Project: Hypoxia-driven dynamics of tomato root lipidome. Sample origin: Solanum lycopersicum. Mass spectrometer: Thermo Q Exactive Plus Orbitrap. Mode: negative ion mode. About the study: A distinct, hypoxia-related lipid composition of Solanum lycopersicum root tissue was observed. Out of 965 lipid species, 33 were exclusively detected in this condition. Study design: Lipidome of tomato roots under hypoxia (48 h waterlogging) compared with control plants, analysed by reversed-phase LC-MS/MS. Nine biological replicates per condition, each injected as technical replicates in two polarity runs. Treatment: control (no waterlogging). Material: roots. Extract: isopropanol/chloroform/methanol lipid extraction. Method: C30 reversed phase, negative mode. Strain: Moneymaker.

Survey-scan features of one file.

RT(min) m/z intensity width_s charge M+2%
0.06 154.9732 6.5e5 10 - -
0.06 207.8363 5.2e5 10 - -
0.06 205.8392 4.9e5 11 - -
0.06 128.9737 1.9e5 11 - -
0.06 209.8333 1.7e5 10 - -
0.06 160.8410 1.5e5 7 - -
0.06 136.8710 9.7e4 14 - -
0.06 283.8560 7.7e4 10 - -
0.09 178.8643 1.0e5 11 - -
0.12 162.8925 2.4e5 16 - -
0.12 159.8929 1.6e5 17 - -
0.12 172.8291 1.3e5 15 - -
0.12 206.8827 1.1e5 14 - -
0.14 203.8831 7.1e4 14 - -
0.14 204.8820 7.1e4 14 - -
0.14 216.8792 6.3e4 14 - -
0.17 196.8539 6.6e4 10 - -
0.17 222.8778 1.0e5 23 - -
0.17 220.8771 7.0e4 10 - -
0.20 100.9245 3.7e5 7 - -
0.20 114.9327 2.9e5 7 - -
0.20 134.9205 8.3e4 7 - -
0.20 112.9978 7.9e4 12 - -
0.20 219.8782 6.9e4 16 - -
0.22 113.9249 4.9e5 8 - -
0.22 115.9151 7.8e4 7 - -
0.24 101.9323 2.8e5 11 - -
0.26 187.9259 8.0e4 39 - -
0.27 133.9223 4.1e5 9 - -
0.27 134.9205 1.2e5 4 - -
0.29 210.9159 8.7e4 36 - -
0.29 228.9054 6.2e4 26 - -
0.30 134.8934 6.5e5 11 - -
0.30 145.9256 1.4e5 40 - -
0.31 101.9227 1.3e5 41 - -
0.32 142.9278 5.6e5 43 - -
0.32 257.9085 4.8e5 33 - -
0.32 213.9181 2.5e5 33 - -
0.32 197.8072 2.4e5 5 - -
0.32 195.8102 1.9e5 5 - -
0.32 190.9206 1.8e5 40 1 -
0.32 199.8044 1.1e5 5 - -
0.32 115.9151 9.6e4 12 - -
0.32 115.9607 8.0e4 9 - -
0.32 319.8172 6.5e4 7 - -
0.34 115.8793 9.9e4 5 - -
0.35 131.9144 3.3e5 41 - -
0.35 134.9205 1.2e5 5 - -
0.35 247.8795 6.9e4 21 - -
0.37 100.9245 4.7e5 11 - -
0.37 303.8985 3.7e5 35 1 6
0.37 293.8698 1.1e5 20 - -
0.37 146.9302 9.0e4 41 - -
0.37 163.9208 7.8e4 38 - -
0.38 199.8504 4.6e5 35 1 6
0.38 101.9400 2.3e5 41 - -
0.38 130.9277 2.1e5 22 - -
0.38 119.9306 1.1e5 36 - -
0.38 371.8858 9.6e4 16 1 -
0.41 213.9102 1.4e5 39 - -
0.41 160.9344 1.3e5 38 - -
0.41 115.8783 9.5e4 15 - -
0.42 258.9008 4.2e5 34 - -
0.42 216.8533 1.3e5 35 - -
0.42 259.9007 9.4e4 33 - -
0.44 100.9245 4.4e5 5 - -
0.44 200.8582 3.5e5 34 - -
0.44 118.9254 2.5e5 40 - -
0.44 134.9206 1.2e5 6 - -
0.44 201.8585 9.3e4 27 - -
0.44 289.8465 6.0e4 24 - -
0.45 113.0231 1.4e5 12 - -
0.45 244.8485 9.1e4 29 - -
0.45 144.9162 7.6e4 27 - -
0.45 144.9792 6.8e4 18 - -
0.47 119.9230 1.9e5 41 - -
0.47 118.9313 7.6e4 40 - -
0.48 134.9205 1.0e5 8 - -
0.53 100.9245 4.0e5 11 - -
0.53 197.8073 2.0e5 4 - -
0.53 153.8675 9.9e4 5 - -
0.53 209.8333 7.1e4 5 - -
0.53 144.8668 6.5e4 27 - -
0.55 205.8391 2.1e5 5 - -
0.55 207.8362 1.8e5 6 - -
0.55 112.9459 6.2e4 10 - -
0.59 106.0396 9.7e4 5 - -
0.59 112.9977 9.2e4 12 - -
0.59 128.9273 9.1e4 39 - -
0.59 248.9604 6.0e4 6 - -
0.63 144.9175 6.9e4 14 - -
0.65 147.9258 9.3e4 24 - -
0.65 144.9164 7.2e4 18 - -
0.68 115.8795 9.5e4 22 - -
0.68 115.9606 8.7e4 20 - -
0.69 174.9254 1.4e5 43 - -
0.69 148.9379 1.1e5 12 - -
0.69 144.9270 6.8e4 37 - -
0.72 147.9200 2.9e5 16 - -
0.72 129.9351 1.0e5 44 - -
0.74 151.9878 9.9e4 20 - -
0.76 342.8550 3.0e5 17 - -
0.76 144.9794 6.9e4 16 - -
0.76 112.9978 6.7e4 7 - -
0.76 102.9321 6.3e4 15 - -
0.78 133.9223 4.8e5 31 - -
0.78 148.9177 2.1e5 18 - -
0.78 148.9379 1.1e5 5 - -
0.79 146.9221 4.7e5 16 - -
0.79 100.9245 4.4e5 11 - -
0.79 114.9327 4.1e5 37 - -
0.79 341.8573 2.4e5 17 - -
0.79 196.9212 1.4e5 17 - -
0.79 343.8522 1.0e5 18 1 30
0.81 117.9177 5.0e5 43 - -
0.81 117.9350 4.9e5 43 - -
0.81 197.8073 2.7e5 12 - -
0.81 195.8101 2.0e5 13 - -
0.81 199.8043 1.2e5 19 - -
0.81 171.9308 6.9e4 43 - -
0.83 261.9142 3.6e5 18 - -
0.83 130.9277 3.4e5 21 - -
0.83 260.9164 2.7e5 17 - -
0.85 132.8666 5.9e5 12 - -
0.85 165.8364 4.5e5 9 - -
0.85 163.8393 3.9e5 9 - -
0.85 183.8971 3.4e5 14 - -
0.85 134.8639 2.3e5 9 - -
0.85 173.8683 2.0e5 9 - -
0.85 417.0616 1.8e5 8 - -
0.85 251.8853 1.5e5 9 - -
0.88 463.1829 6.6e5 13 - -
0.88 316.9480 6.6e5 8 - -
0.88 234.8478 6.5e5 8 - -
0.88 208.8447 6.5e5 6 - -
0.88 294.8037 6.5e5 8 - -
0.88 297.1111 6.4e5 10 - -
0.88 314.8616 6.3e5 8 - -
0.88 282.7780 6.3e5 6 - -
0.88 270.8797 6.1e5 10 - -
0.88 280.9085 6.0e5 11 - -
0.88 168.8567 6.0e5 8 - -
0.88 186.9174 6.0e5 10 - -
0.88 224.8188 5.8e5 8 - -
0.88 358.1298 5.7e5 11 - -
0.88 154.8797 5.5e5 8 - -
0.88 385.1143 5.3e5 10 - -
0.88 298.8874 5.3e5 6 - -
0.88 226.9960 5.2e5 10 - -
0.88 162.9115 5.2e5 8 - -
0.88 453.1537 5.1e5 11 - -
0.88 459.1641 5.1e5 10 - -
0.88 659.2167 5.0e5 10 - -
0.88 240.0279 5.0e5 11 - -
0.88 111.0074 4.9e5 13 - -
0.88 286.8617 4.9e5 8 - -
0.88 292.8069 4.6e5 6 - -
0.88 555.1638 4.5e5 8 - -
0.88 338.8671 4.5e5 10 - -
0.88 260.8509 4.2e5 8 - -
0.88 380.8520 4.2e5 6 - -
0.88 328.8385 4.2e5 10 - -
0.88 358.0829 4.1e5 8 - -
0.88 119.9457 4.1e5 6 - -
0.88 623.2397 4.0e5 14 - -
0.88 348.8960 4.0e5 10 - -
0.88 495.2001 4.0e5 10 - -
0.88 390.8808 3.8e5 8 - -
0.88 348.0540 3.6e5 6 - -
0.88 215.0324 3.5e5 10 - -
0.88 421.0912 3.5e5 8 - -
0.88 361.0697 3.4e5 8 - -
0.88 324.8904 3.3e5 8 - -
0.88 310.7780 3.3e5 6 - -
0.88 374.9068 3.1e5 6 - -
0.88 395.1111 3.1e5 10 - -
0.88 341.1014 3.0e5 8 - -
0.88 374.1245 2.9e5 10 - -
0.88 405.1410 2.9e5 14 - -
0.88 437.2035 2.9e5 13 - -
0.88 188.9147 2.8e5 8 - -
0.88 497.1809 2.7e5 6 - -
0.88 419.1563 2.7e5 13 - -
0.88 367.1164 2.7e5 10 - -
0.88 427.1733 2.6e5 8 - -
0.88 272.8771 2.6e5 10 - -
0.88 393.0772 2.6e5 6 - -
0.88 565.1921 2.5e5 11 - -
0.88 145.0131 2.5e5 13 - -
0.88 431.1927 2.5e5 11 - -
0.88 129.9745 2.4e5 8 - -
0.88 382.8491 2.4e5 6 - -
0.88 377.1461 2.4e5 10 - -
0.88 366.0927 2.4e5 6 - -
0.88 445.1720 2.4e5 13 - -
0.88 162.8414 2.4e5 6 - -
0.88 381.1317 2.3e5 10 - -
0.88 213.0148 2.3e5 10 - -
0.88 306.8297 2.3e5 6 - -
0.88 248.0928 2.2e5 11 - -
0.88 178.8856 2.2e5 6 - -
0.88 211.0177 2.2e5 13 - -
0.88 461.1640 2.1e5 10 - -
0.88 447.1513 2.0e5 13 - -
0.88 301.0874 1.8e5 6 - -
0.88 196.0245 1.7e5 8 - -
0.88 661.2154 1.7e5 6 - -
0.88 143.0339 1.6e5 17 - -
0.88 511.1955 1.5e5 8 - -
0.88 242.0251 1.5e5 8 - -
0.88 136.8618 1.4e5 7 - -
0.91 369.1322 6.2e5 11 - -
0.91 166.8596 6.1e5 8 - -
0.91 425.1588 5.4e5 13 - -
0.91 113.0229 5.2e5 12 - -
0.91 309.1195 5.1e5 14 - -
0.91 131.0337 4.4e5 15 - -
0.91 330.8356 3.8e5 8 - -
0.91 213.9633 3.2e5 8 - -
0.91 411.1429 3.2e5 10 - -
0.91 421.1718 3.1e5 11 - -
0.91 406.8547 2.9e5 8 - -
0.91 127.0364 2.7e5 11 - -
0.91 308.9163 2.5e5 8 - -
0.91 409.1260 2.4e5 6 - -
0.91 176.8885 2.4e5 8 - -
0.91 112.9875 2.4e5 15 - -
0.91 439.1377 2.3e5 6 - -
0.91 225.0612 2.2e5 19 - -
0.91 351.1308 2.2e5 8 - -
0.91 455.1522 2.2e5 13 - -
0.91 340.8645 2.0e5 6 - -
0.91 427.1558 2.0e5 8 - -
0.91 222.0898 1.8e5 6 - -
0.91 164.8386 1.6e5 6 - -
0.91 112.9786 1.2e5 6 - -
0.93 299.0904 5.3e5 11 - -
0.93 157.0496 5.2e5 13 - -
0.93 379.1619 5.0e5 14 - -
0.93 212.9205 2.3e5 10 - -
0.93 400.9092 1.9e5 8 - -
0.96 365.1366 4.8e5 11 - -
0.96 249.0615 4.7e5 13 - -
0.96 163.0239 3.9e5 13 - -
0.96 295.0954 3.6e5 11 - -
0.96 423.1426 3.5e5 11 - -
0.96 129.9617 3.2e5 11 - -
0.96 270.0564 3.1e5 10 - -
0.96 321.1111 2.9e5 10 - -
0.96 263.1137 2.7e5 11 - -
0.96 451.1824 2.6e5 11 - -
0.96 441.1536 2.5e5 10 - -
0.96 112.9462 2.5e5 20 - -
0.96 203.0556 2.5e5 14 - -
0.96 357.1065 2.4e5 10 - -
0.96 112.9810 2.4e5 8 - -
0.96 383.1480 2.4e5 10 - -
0.96 363.1305 2.3e5 11 - -
0.96 187.0605 1.7e5 15 - -
0.96 305.0327 1.7e5 10 - -
0.96 164.0343 1.4e5 8 - -
0.96 323.1351 1.3e5 8 - -
0.99 337.1509 6.5e5 13 - -
0.99 149.0233 6.3e5 8 - -
0.99 181.0498 6.0e5 9 - -
0.99 201.0763 5.8e5 9 - -
0.99 417.2135 5.7e5 8 - -
0.99 483.2004 5.4e5 11 - -
0.99 241.1081 5.2e5 8 - -
0.99 435.1878 5.2e5 16 - -
0.99 278.0883 4.7e5 11 - -
0.99 203.0920 4.6e5 9 - -
0.99 214.1445 4.6e5 11 - -
0.99 293.0801 4.4e5 8 - -
0.99 279.1002 4.4e5 10 - -
0.99 303.1087 4.3e5 8 - -
0.99 231.0872 4.2e5 9 - -
0.99 167.0341 4.2e5 13 - -
0.99 433.1720 4.2e5 8 - -
0.99 307.0956 4.1e5 11 - -
0.99 477.2345 3.8e5 14 - -
0.99 192.9959 3.6e5 8 - -
0.99 130.9430 3.6e5 6 - -
0.99 301.0716 3.5e5 10 - -
0.99 335.1267 3.5e5 6 - -
0.99 321.1460 3.4e5 13 - -
0.99 343.1402 3.4e5 11 - -
0.99 491.2138 3.4e5 13 - -
0.99 179.0342 3.4e5 13 - -
0.99 183.0655 3.3e5 9 - -
0.99 467.2047 3.3e5 8 - -
0.99 235.0609 3.3e5 6 - -
0.99 301.1197 3.3e5 10 - -
0.99 507.2452 3.2e5 13 - -
0.99 351.1210 3.2e5 8 - -
0.99 403.1978 3.2e5 13 - -
0.99 505.2297 3.1e5 13 - -
0.99 479.2504 3.1e5 13 - -
0.99 247.1186 3.1e5 13 - -
0.99 172.0243 3.1e5 11 - -
0.99 193.0499 3.1e5 8 - -
0.99 469.2209 2.8e5 8 - -
0.99 391.1623 2.6e5 11 - -
0.99 293.1164 2.6e5 8 - -
0.99 475.2191 2.5e5 13 - -
0.99 331.1399 2.5e5 14 - -
0.99 287.1138 2.5e5 8 - -
0.99 253.0848 2.5e5 8 - -
0.99 669.2458 2.5e5 14 - -
0.99 449.1676 2.5e5 11 - -
0.99 145.0396 2.5e5 6 - -
0.99 319.1313 2.5e5 11 - -
0.99 309.1113 2.4e5 14 - -
0.99 223.0739 2.4e5 8 - -
0.99 333.1111 2.4e5 8 - -
0.99 189.0762 2.4e5 11 - -
0.99 507.2081 2.4e5 11 - -
0.99 275.1502 2.4e5 13 - -
0.99 359.1721 2.2e5 11 - -
0.99 477.1982 2.0e5 10 - -
0.99 485.1980 2.0e5 10 - -
0.99 262.1378 1.9e5 10 - -
0.99 299.1144 1.9e5 6 - -
0.99 243.0873 1.9e5 14 - -
0.99 305.1248 1.8e5 10 - -
0.99 433.2082 1.8e5 11 - -
0.99 403.2340 1.7e5 11 - -
0.99 521.2243 1.7e5 11 - -
0.99 165.0184 1.5e5 8 - -
0.99 359.1338 1.3e5 13 - -
0.99 291.1450 1.3e5 13 - -
1.01 197.0813 6.6e5 11 - -
1.01 257.1395 6.2e5 13 - -
1.01 239.0924 6.0e5 10 - -
1.01 178.0437 5.9e5 5 - -
1.01 289.1295 5.8e5 8 - -
1.01 225.1129 5.7e5 10 - -
1.01 157.0860 5.5e5 10 - -
1.01 147.0652 5.4e5 13 - -
1.01 569.2450 5.3e5 10 - -
1.01 158.9772 5.3e5 10 - -
1.01 117.0544 5.2e5 10 - -
1.01 175.0967 5.1e5 8 - -
1.01 315.1456 5.1e5 11 - -
1.01 245.1394 5.0e5 11 - -
1.01 283.1553 5.0e5 16 - -
1.01 227.0711 4.9e5 5 - -
1.01 273.1346 4.7e5 11 - -
1.01 147.0440 4.5e5 5 - -
1.01 469.1938 4.3e5 14 - -
1.01 117.0179 4.3e5 11 - -
1.01 231.1599 4.2e5 8 - -
1.01 167.1068 4.1e5 6 - -
1.01 611.2557 4.1e5 10 - -
1.01 261.0980 4.0e5 10 - -
1.01 238.0720 4.0e5 10 - -
1.01 143.0702 3.9e5 10 - -
1.01 231.1235 3.7e5 11 - -
1.01 271.1190 3.7e5 11 - -
1.01 285.1710 3.7e5 11 - -
1.01 213.0766 3.5e5 9 - -
1.01 271.1554 3.5e5 10 - -
1.01 163.0391 3.4e5 9 - -
1.01 245.1030 3.3e5 8 - -
1.01 179.0277 3.2e5 6 - -
1.01 301.1295 3.2e5 11 - -
1.01 347.1715 3.2e5 11 - -
1.01 237.0767 3.1e5 8 - -
1.01 259.1187 3.0e5 11 - -
1.01 341.1971 2.9e5 13 - -
1.01 253.1079 2.9e5 6 - -
1.01 393.1783 2.8e5 11 - -
1.01 313.1288 2.8e5 14 - -
1.01 209.0450 2.8e5 9 - -
1.01 155.0703 2.8e5 11 - -
1.01 155.1067 2.7e5 10 - -
1.01 275.1139 2.7e5 6 - -
1.01 311.1505 2.7e5 8 - -
1.01 299.1864 2.7e5 11 - -
1.01 195.0656 2.7e5 13 - -
1.01 103.0386 2.6e5 21 - -
1.01 115.0195 2.6e5 6 - -
1.01 333.1275 2.6e5 6 - -
1.01 343.2127 2.5e5 16 - -
1.01 375.1670 2.5e5 13 - -
1.01 154.0135 2.4e5 10 - -
1.01 273.1709 2.4e5 14 - -
1.01 209.0814 2.4e5 8 - -
1.01 461.2034 2.4e5 13 - -
1.01 265.1195 2.4e5 10 - -
1.01 267.1241 2.4e5 8 - -
1.01 395.1912 2.4e5 14 - -
1.01 389.1819 2.3e5 13 - -
1.01 247.0822 2.3e5 10 - -
1.01 535.2758 2.3e5 9 - -
1.01 463.2192 2.2e5 13 - -
1.01 327.1816 2.2e5 10 - -
1.01 159.0289 2.2e5 11 - -
1.01 115.0387 2.2e5 17 - -
1.01 361.1510 2.1e5 11 - -
